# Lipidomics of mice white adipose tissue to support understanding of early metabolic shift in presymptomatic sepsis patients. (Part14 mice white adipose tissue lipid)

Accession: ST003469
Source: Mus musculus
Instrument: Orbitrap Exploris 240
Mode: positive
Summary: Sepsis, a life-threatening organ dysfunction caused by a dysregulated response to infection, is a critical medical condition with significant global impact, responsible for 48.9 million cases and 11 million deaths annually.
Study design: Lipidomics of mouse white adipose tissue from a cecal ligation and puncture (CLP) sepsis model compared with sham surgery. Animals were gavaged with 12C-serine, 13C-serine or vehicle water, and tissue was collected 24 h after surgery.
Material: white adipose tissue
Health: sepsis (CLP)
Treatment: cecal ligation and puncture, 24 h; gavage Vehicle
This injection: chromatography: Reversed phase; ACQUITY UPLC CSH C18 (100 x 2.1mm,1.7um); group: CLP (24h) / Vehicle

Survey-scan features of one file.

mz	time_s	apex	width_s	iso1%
692.522	357	4.4e6	7	43
726.568	357	3.5e6	5	49
691.433	357	1.4e6	5	37
719.539	357	1.0e6	9	28
790.565	357	7.9e5	8	24
517.903	357	7.2e5	7	49
463.415	359	2.9e6	10	32
790.211	359	8.5e5	6	74
593.158	359	1.7e6	5	54
445.404	359	1.3e6	9	31
688.492	360	1.5e6	8	39
243.159	360	9.7e5	8	-
503.371	360	8.6e5	7	29
622.504	361	4.0e6	7	49
702.570	361	2.5e6	5	52
678.567	361	2.2e6	5	46
627.460	361	1.1e6	6	42
498.416	361	1.0e6	8	-
646.504	362	6.6e6	6	41
670.480	362	5.9e6	7	42
508.473	362	2.2e6	9	40
674.537	362	2.2e6	5	51
650.536	362	1.6e6	7	43
667.434	362	9.7e5	5	40
651.460	363	1.7e6	6	47
522.488	363	1.8e6	8	35
485.397	363	1.7e6	7	36
585.413	363	1.4e6	16	44
716.520	363	7.4e5	7	51
480.441	364	5.5e6	6	34
788.521	364	2.1e6	6	58
225.221	364	1.8e6	6	17
536.504	364	1.5e6	10	-
802.536	364	1.4e6	6	58
828.552	364	1.3e6	6	54
601.387	364	1.1e6	15	36
501.370	364	1.1e6	6	34
499.414	364	9.2e5	9	33
685.187	364	1.8e6	6	-
686.187	364	1.5e6	5	-
595.136	364	1.2e6	5	55
686.510	364	7.3e5	5	46
702.214	365	3.3e6	6	72
789.563	365	2.9e6	16	-
856.584	365	2.3e6	8	46
710.510	365	1.6e6	7	47
687.185	365	1.2e6	6	53
631.492	365	8.6e5	7	-
752.520	366	4.4e6	7	46
818.569	366	3.5e6	7	55
764.519	366	2.3e6	7	-
790.600	366	2.1e6	5	53
768.494	366	1.2e6	5	38
224.128	366	9.7e5	96	-
738.507	367	3.4e6	5	50
832.585	368	4.2e6	9	50
203.086	368	2.3e6	8	-
658.480	368	1.9e6	10	48
652.551	368	1.6e6	8	-
857.202	368	1.2e6	7	55
765.523	368	1.0e6	7	-
878.574	368	1.7e6	7	63
620.465	368	1.3e6	5	36
891.278	368	1.2e6	6	-
285.010	368	1.1e6	5	-
864.267	368	1.1e6	6	64
412.387	368	1.1e6	7	-
774.564	369	4.5e6	7	50
815.214	369	3.4e6	7	78
871.180	369	3.3e6	6	83
851.360	369	3.1e6	5	-
355.070	369	3.0e6	6	29
299.062	369	2.1e6	7	-
851.336	369	1.9e6	5	-
680.582	369	1.7e6	8	-
359.029	369	1.5e6	6	18
853.357	369	1.3e6	5	-
877.262	369	1.3e6	7	-
268.978	369	1.2e6	7	-
371.101	369	1.1e6	7	-
629.475	369	1.1e6	5	56
225.043	369	8.1e5	7	-
212.566	369	7.7e5	7	-
892.300	370	5.0e6	7	79
445.120	370	1.0e6	7	-
851.634	370	9.1e5	6	-
601.444	370	8.5e5	7	57
411.383	370	3.3e6	7	-
790.573	370	3.3e6	18	63
853.164	370	9.9e5	6	-
632.465	370	8.1e5	8	-
875.177	370	7.2e5	7	-
760.524	371	2.6e6	6	45
740.518	372	1.5e6	6	67
626.529	372	1.3e6	11	-
672.520	372	1.1e6	7	44
758.446	372	9.2e5	6	-
589.387	373	6.4e6	7	38
742.479	373	2.8e6	6	33
1439.981	373	1.6e6	5	100
1438.029	373	8.5e5	3	69
703.544	373	7.8e5	16	-
634.504	374	1.5e6	6	42
564.251	374	7.8e5	6	49
606.473	374	2.0e6	6	51
461.435	374	1.2e6	6	30
313.237	374	9.2e5	6	-
594.473	374	8.1e5	5	55
626.216	375	5.6e6	6	54
610.505	375	3.7e6	8	43
708.496	375	3.3e6	8	53
1476.044	375	8.5e5	5	85
591.390	376	7.9e5	10	-
395.388	376	6.3e6	6	27
648.520	376	2.5e6	9	48
582.473	376	2.1e6	6	38
449.399	376	1.4e6	6	32
778.535	377	3.5e6	8	48
580.457	377	1.9e6	6	38
413.400	377	1.7e6	6	41
435.382	377	1.2e6	6	41
794.509	377	7.8e5	9	54
508.437	377	7.7e5	6	33
685.187	378	6.1e6	6	69
595.137	378	5.0e6	6	54
730.245	378	2.7e6	6	64
723.143	378	1.0e6	6	-
890.575	378	4.1e6	7	48
776.559	378	1.5e6	10	60
873.549	378	1.1e6	7	53
744.261	378	1.0e6	7	76
425.399	379	1.2e6	6	28
613.520	379	7.2e5	8	-
836.199	379	2.9e6	7	74
433.365	379	1.6e6	5	21
904.590	379	1.3e6	8	58
912.197	379	9.8e5	6	73
484.473	379	8.8e5	5	32
845.674	379	8.7e5	7	55
804.553	379	8.4e5	16	-
754.562	380	5.3e6	6	53
845.554	380	1.3e6	7	36
563.465	380	7.4e5	6	33
456.441	381	8.5e5	6	46
819.171	381	7.6e5	6	72
678.567	381	3.9e6	6	44
627.460	381	2.0e6	5	38
599.572	381	1.6e6	6	30
540.463	381	9.3e5	6	31
643.432	381	7.5e5	5	38
544.472	382	6.8e6	6	38
255.195	382	5.1e6	6	18
572.504	382	3.9e6	5	35
237.185	382	3.5e6	6	18
650.536	382	2.9e6	7	41
549.429	382	1.3e6	6	44
548.465	383	6.8e6	6	36
600.535	383	4.2e6	6	47
586.520	383	1.2e6	5	49
564.439	383	1.1e6	6	37
664.556	383	7.6e5	7	47
273.258	383	7.4e5	5	-
651.460	383	1.8e6	7	50
714.507	383	1.6e6	7	45
483.405	383	1.2e6	12	-
702.570	384	4.2e6	5	65
674.536	384	2.4e6	7	44
684.521	384	1.6e6	7	46
809.587	384	1.2e6	8	-
667.435	384	7.6e5	7	44
629.476	384	7.0e5	7	-
538.483	385	1.4e6	7	35
652.551	385	1.4e6	12	45
528.462	385	1.2e6	9	34
566.515	385	1.1e6	6	47
493.425	385	2.9e6	7	34
500.433	385	2.2e6	10	36
510.452	385	1.8e6	7	42
433.404	385	8.4e5	7	30
437.399	386	3.6e6	12	-
381.336	386	3.0e6	10	28
680.582	386	1.7e6	7	48
505.386	386	1.6e6	11	35
515.407	386	1.0e6	6	31
482.457	386	9.6e5	12	29
518.456	386	9.0e5	6	43
856.585	386	8.7e5	8	58
692.582	386	8.6e5	7	48
243.159	386	7.7e5	8	-
658.481	387	2.0e6	7	-
710.509	387	8.3e5	10	-
666.567	387	9.5e5	8	44
450.431	387	9.2e5	7	27
626.216	388	3.5e6	10	58
438.402	388	1.1e6	12	-
459.381	388	9.8e5	11	34
412.415	388	9.6e5	6	25
271.190	388	7.8e5	8	-
556.493	388	7.6e5	14	-
515.386	390	5.4e6	6	35
